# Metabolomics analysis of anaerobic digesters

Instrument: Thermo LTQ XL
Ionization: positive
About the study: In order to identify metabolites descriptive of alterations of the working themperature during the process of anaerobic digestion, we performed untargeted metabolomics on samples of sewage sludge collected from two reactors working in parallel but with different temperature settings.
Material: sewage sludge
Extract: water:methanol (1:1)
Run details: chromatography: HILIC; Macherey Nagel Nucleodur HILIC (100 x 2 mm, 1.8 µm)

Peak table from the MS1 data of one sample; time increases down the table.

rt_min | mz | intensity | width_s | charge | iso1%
0.79 | 482.405 | 9.0e4 | 4 | - | -
0.79 | 273.167 | 4.9e4 | 4 | - | -
0.79 | 496.420 | 4.0e4 | 4 | - | -
0.79 | 146.980 | 3.9e4 | 4 | - | -
0.79 | 142.016 | 2.6e4 | 5 | - | -
0.79 | 330.191 | 2.3e4 | 4 | - | -
0.79 | 612.504 | 1.5e4 | 4 | - | -
0.79 | 298.274 | 1.3e4 | 4 | - | -
0.79 | 296.258 | 1.3e4 | 14 | - | -
0.80 | 309.227 | 4.2e5 | 4 | 1 | 9
0.80 | 500.378 | 2.1e5 | 3 | - | -
0.80 | 442.337 | 2.0e5 | 3 | - | -
0.80 | 384.296 | 2.0e5 | 4 | - | -
0.80 | 193.143 | 1.9e5 | 3 | - | -
0.80 | 468.389 | 1.8e5 | 4 | - | -
0.80 | 558.420 | 1.3e5 | 3 | - | -
0.80 | 607.458 | 1.3e5 | 4 | - | -
0.80 | 367.269 | 1.2e5 | 4 | - | -
0.80 | 295.227 | 1.0e5 | 3 | - | -
0.80 | 520.394 | 1.0e5 | 3 | - | -
0.80 | 297.242 | 9.5e4 | 4 | - | -
0.80 | 674.506 | 8.8e4 | 4 | - | -
0.80 | 526.430 | 8.0e4 | 3 | - | -
0.80 | 546.400 | 6.2e4 | 5 | - | -
0.80 | 540.446 | 4.5e4 | 3 | - | -
0.80 | 440.359 | 4.5e4 | 4 | - | -
0.80 | 293.211 | 3.8e4 | 5 | - | -
0.80 | 331.209 | 3.0e4 | 6 | - | -
0.82 | 512.415 | 2.0e5 | 3 | - | -
0.82 | 556.441 | 1.6e5 | 4 | - | -
0.82 | 600.467 | 1.4e5 | 5 | - | -
0.82 | 616.462 | 1.2e5 | 4 | 1 | 29
0.82 | 644.494 | 9.1e4 | 3 | - | -
0.82 | 237.170 | 7.8e4 | 3 | - | -
0.82 | 295.211 | 7.6e4 | 4 | - | -
0.82 | 114.091 | 7.3e4 | 3 | - | -
0.82 | 688.522 | 7.2e4 | 3 | - | -
0.82 | 732.549 | 7.0e4 | 4 | - | -
0.82 | 428.321 | 6.7e4 | 3 | - | -
0.82 | 284.222 | 5.4e4 | 4 | - | -
0.82 | 590.426 | 5.2e4 | 3 | - | -
0.82 | 615.454 | 3.8e4 | 4 | - | -
0.82 | 660.489 | 3.7e4 | 3 | - | -
0.82 | 458.332 | 3.6e4 | 3 | - | -
0.82 | 400.290 | 3.3e4 | 4 | - | -
0.82 | 313.237 | 2.2e4 | 4 | - | -
0.82 | 308.096 | 2.0e4 | 8 | - | -
0.82 | 378.321 | 2.0e4 | 5 | - | -
0.82 | 574.415 | 1.8e4 | 4 | - | -
0.82 | 289.162 | 1.7e4 | 7 | - | -
0.82 | 66.149 | 1.6e4 | 4 | - | -
0.82 | 289.201 | 1.3e4 | 6 | - | -
0.82 | 95.024 | 1.2e4 | 12 | - | -
0.82 | 491.354 | 1.1e4 | 8 | - | -
0.83 | 585.425 | 7.4e4 | 3 | - | -
0.83 | 324.070 | 6.6e4 | 10 | - | -
0.83 | 316.284 | 4.3e4 | 7 | - | -
0.83 | 244.191 | 4.1e4 | 5 | - | -
0.83 | 614.447 | 3.3e4 | 8 | - | -
0.83 | 643.467 | 2.6e4 | 4 | - | -
0.83 | 556.906 | 2.3e4 | 6 | 2 | 90
0.83 | 286.119 | 2.1e4 | 7 | - | -
0.83 | 672.489 | 2.0e4 | 7 | 1 | 67
0.83 | 223.154 | 1.9e4 | 3 | - | -
0.83 | 268.098 | 1.6e4 | 6 | - | -
0.83 | 194.634 | 9.5e3 | 11 | - | -
0.84 | 60.044 | 4.3e5 | 4 | - | -
0.84 | 300.289 | 3.1e5 | 4 | 1 | 14
0.84 | 286.274 | 9.9e4 | 3 | - | -
0.84 | 527.385 | 4.1e4 | 4 | - | -
0.84 | 118.086 | 2.9e4 | 14 | - | -
0.84 | 328.321 | 2.5e4 | 3 | - | -
0.84 | 181.028 | 2.4e4 | 7 | - | -
0.84 | 246.206 | 2.2e4 | 8 | - | -
0.84 | 372.222 | 2.2e4 | 4 | - | -
0.84 | 140.001 | 1.6e4 | 9 | - | -
0.86 | 406.202 | 2.1e5 | 5 | 1 | 20
0.86 | 258.242 | 2.0e5 | 4 | - | -
0.86 | 326.378 | 1.4e5 | 5 | 1 | 15
0.86 | 101.071 | 5.4e4 | 8 | - | -
0.86 | 243.097 | 2.1e4 | 6 | - | -
0.87 | 290.269 | 3.8e5 | 6 | 1 | 12
0.87 | 60.044 | 3.1e5 | 9 | - | -
0.87 | 124.087 | 2.0e4 | 12 | - | -
0.87 | 332.331 | 2.0e4 | 6 | - | -
0.89 | 242.284 | 2.2e5 | 7 | 1 | 9
0.89 | 123.091 | 1.2e5 | 7 | - | -
0.89 | 304.300 | 8.3e4 | 7 | 1 | 22
0.89 | 316.212 | 3.2e4 | 5 | - | -
0.89 | 356.388 | 1.4e4 | 5 | - | -
0.89 | 368.425 | 1.1e4 | 5 | - | -
0.90 | 60.044 | 2.4e5 | 4 | - | -
0.90 | 358.368 | 2.2e4 | 11 | 1 | 25
0.90 | 165.109 | 2.0e4 | 12 | - | -
0.92 | 356.352 | 1.9e4 | 12 | 1 | 25
0.92 | 124.086 | 1.5e4 | 15 | - | -
0.95 | 227.175 | 3.4e4 | 17 | - | -
0.97 | 330.336 | 2.8e4 | 9 | - | -
0.98 | 74.096 | 5.5e4 | 12 | - | -
0.98 | 287.116 | 3.1e4 | 6 | - | -
1.01 | 440.321 | 8.1e3 | 11 | - | -
1.03 | 177.043 | 8.1e4 | 5 | - | -
1.07 | 64.015 | 1.7e5 | 7 | - | -
1.07 | 342.044 | 2.3e4 | 64 | - | -
1.07 | 122.096 | 1.4e4 | 16 | - | -
1.09 | 127.050 | 2.1e4 | 19 | - | -
1.10 | 715.064 | 1.6e5 | 65 | - | -
1.10 | 181.037 | 2.4e4 | 46 | - | -
1.10 | 234.041 | 1.2e4 | 20 | - | -
1.10 | 391.284 | 9.7e3 | 19 | - | -
1.10 | 283.035 | 9.0e3 | 5 | - | -
1.12 | 232.044 | 2.2e4 | 35 | - | -
1.13 | 89.059 | 1.6e4 | 7 | - | -
1.13 | 712.067 | 1.0e4 | 17 | - | -
1.13 | 209.138 | 9.0e3 | 19 | - | -
1.15 | 283.050 | 3.6e4 | 63 | - | -
1.15 | 707.076 | 2.7e4 | 63 | - | -
1.15 | 101.071 | 2.0e4 | 6 | - | -
1.16 | 217.104 | 3.5e4 | 32 | - | -
1.16 | 496.421 | 1.0e4 | 7 | - | -
1.18 | 141.066 | 1.0e4 | 26 | - | -
1.19 | 177.043 | 1.3e5 | 37 | - | -
1.19 | 377.326 | 8.8e3 | 43 | - | -
1.22 | 59.060 | 4.4e5 | 8 | - | -
1.22 | 60.044 | 1.8e5 | 10 | - | -
1.22 | 133.085 | 1.5e4 | 5 | - | -
1.24 | 721.055 | 1.5e4 | 21 | - | -
1.24 | 289.041 | 1.3e4 | 27 | - | -
1.24 | 165.113 | 1.2e4 | 15 | - | -
1.24 | 556.441 | 1.0e4 | 17 | - | -
1.25 | 713.067 | 2.0e5 | 65 | 1 | 6
1.25 | 151.096 | 1.2e5 | 24 | 1 | 9
1.25 | 338.050 | 7.2e4 | 64 | - | -
1.25 | 168.123 | 4.7e4 | 26 | - | -
1.25 | 89.059 | 2.1e4 | 11 | - | -
1.25 | 71.037 | 8.5e3 | 22 | - | -
1.25 | 173.078 | 8.1e3 | 23 | - | -
1.27 | 711.070 | 1.6e5 | 65 | - | -
1.27 | 717.061 | 8.4e4 | 64 | 1 | 11
1.27 | 88.063 | 1.5e4 | 39 | - | -
1.28 | 207.159 | 1.5e4 | 61 | - | -
1.30 | 79.989 | 2.1e5 | 23 | - | -
1.30 | 424.363 | 1.2e4 | 14 | - | -
1.31 | 114.091 | 1.4e4 | 34 | - | -
1.33 | 164.110 | 2.1e5 | 42 | - | -
1.34 | 600.468 | 9.3e3 | 12 | - | -
1.37 | 83.060 | 5.5e4 | 30 | - | -
1.39 | 287.044 | 3.7e4 | 62 | - | -
1.41 | 79.989 | 2.7e5 | 9 | - | -
1.41 | 60.044 | 2.5e5 | 10 | - | -
1.41 | 212.149 | 6.8e4 | 30 | 1 | 10
1.41 | 88.063 | 1.9e4 | 22 | - | -
1.41 | 101.071 | 1.7e4 | 17 | - | -
1.41 | 256.263 | 1.4e4 | 14 | - | -
1.42 | 166.107 | 9.4e3 | 14 | - | -
1.42 | 196.067 | 8.2e3 | 44 | - | -
1.44 | 195.122 | 4.4e5 | 31 | 1 | 6
1.44 | 179.040 | 1.2e5 | 60 | - | -
1.47 | 210.133 | 3.1e4 | 24 | - | -
1.47 | 165.113 | 9.7e3 | 14 | - | -
1.47 | 133.086 | 9.3e3 | 7 | - | -
1.47 | 285.031 | 8.0e3 | 12 | - | -
1.48 | 122.096 | 1.0e4 | 6 | - | -
1.51 | 79.989 | 2.7e5 | 4 | - | -
1.51 | 60.044 | 2.7e5 | 5 | - | -
1.51 | 175.096 | 6.4e4 | 24 | - | -
1.51 | 245.077 | 8.1e3 | 11 | - | -
1.53 | 547.403 | 9.8e3 | 26 | - | -
1.53 | 287.113 | 9.6e3 | 14 | - | -
1.54 | 130.159 | 1.5e4 | 5 | - | -
1.54 | 658.051 | 8.2e3 | 12 | - | -
1.56 | 59.060 | 3.3e5 | 5 | - | -
1.59 | 59.060 | 3.7e5 | 15 | - | -
1.59 | 60.044 | 2.6e5 | 9 | - | -
1.59 | 64.015 | 2.2e5 | 27 | - | -
1.65 | 159.043 | 1.9e4 | 9 | - | -
1.66 | 79.989 | 3.7e5 | 14 | - | -
1.66 | 59.060 | 3.5e5 | 4 | 1 | 2
1.66 | 114.091 | 1.6e4 | 33 | - | -
1.66 | 82.052 | 8.2e3 | 25 | - | -
1.68 | 326.378 | 2.3e4 | 24 | - | -
1.69 | 243.287 | 9.3e3 | 28 | - | -
1.71 | 60.044 | 2.6e5 | 6 | - | -
1.72 | 240.152 | 1.7e4 | 45 | - | -
1.74 | 60.044 | 2.7e5 | 3 | - | -
1.74 | 308.096 | 9.2e3 | 5 | - | -
1.74 | 165.113 | 9.1e3 | 8 | - | -
1.75 | 356.352 | 9.9e3 | 31 | - | -
1.75 | 716.061 | 9.3e3 | 28 | - | -
1.77 | 283.175 | 3.4e4 | 69 | - | -
1.77 | 81.988 | 1.5e4 | 17 | - | -
1.77 | 459.351 | 1.1e4 | 56 | - | -
1.77 | 105.042 | 1.0e4 | 18 | - | -
1.78 | 60.044 | 2.3e5 | 10 | - | -
1.78 | 105.090 | 1.2e4 | 14 | - | -
1.80 | 239.149 | 2.0e5 | 42 | - | -
1.82 | 719.058 | 3.9e4 | 65 | - | -
1.82 | 165.113 | 1.0e4 | 4 | - | -
1.82 | 267.128 | 8.7e3 | 25 | - | -
1.83 | 256.175 | 1.1e5 | 44 | 1 | 9
